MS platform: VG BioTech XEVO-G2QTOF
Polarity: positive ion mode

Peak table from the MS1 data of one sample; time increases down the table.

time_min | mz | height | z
5.34 | 187.098 | 6.6e2 | -
5.34 | 471.274 | 2.0e3 | -
5.34 | 457.295 | 1.7e3 | -
5.34 | 469.260 | 1.1e3 | 1
5.34 | 285.184 | 7.6e2 | -
5.34 | 487.261 | 1.2e3 | -
5.34 | 687.344 | 7.3e2 | 1
5.35 | 453.263 | 1.0e3 | -
5.35 | 440.289 | 1.2e3 | -
5.35 | 469.250 | 1.9e3 | -
5.35 | 1104.350 | 1.1e3 | 1
5.35 | 489.285 | 8.8e2 | -
5.35 | 1005.521 | 7.2e2 | -
5.35 | 569.242 | 7.0e2 | -
5.35 | 705.340 | 5.8e2 | -
5.35 | 421.274 | 2.0e3 | 1
5.35 | 1104.866 | 7.5e2 | -
5.35 | 301.177 | 6.4e2 | -
5.35 | 435.254 | 9.8e2 | 1
5.35 | 472.277 | 6.1e2 | -
5.35 | 158.962 | 5.7e2 | -
5.36 | 111.020 | 6.5e2 | -
5.36 | 1201.437 | 6.4e2 | -
5.36 | 1104.848 | 1.2e3 | -
5.36 | 127.039 | 6.5e2 | -
5.36 | 725.372 | 8.2e2 | -
5.36 | 740.321 | 6.6e2 | -
5.36 | 807.356 | 6.3e2 | -
5.36 | 201.163 | 1.6e3 | -
5.36 | 687.334 | 6.3e2 | -
5.36 | 470.248 | 9.7e2 | -
5.37 | 794.369 | 7.5e2 | -
5.37 | 609.290 | 5.8e2 | 1
5.37 | 549.211 | 1.3e3 | 1
5.37 | 342.155 | 1.2e3 | 2
5.37 | 504.275 | 6.4e2 | -
5.37 | 342.151 | 1.2e3 | 2
5.37 | 435.249 | 6.2e2 | -
5.37 | 487.258 | 1.9e3 | -
5.37 | 451.244 | 1.4e3 | -
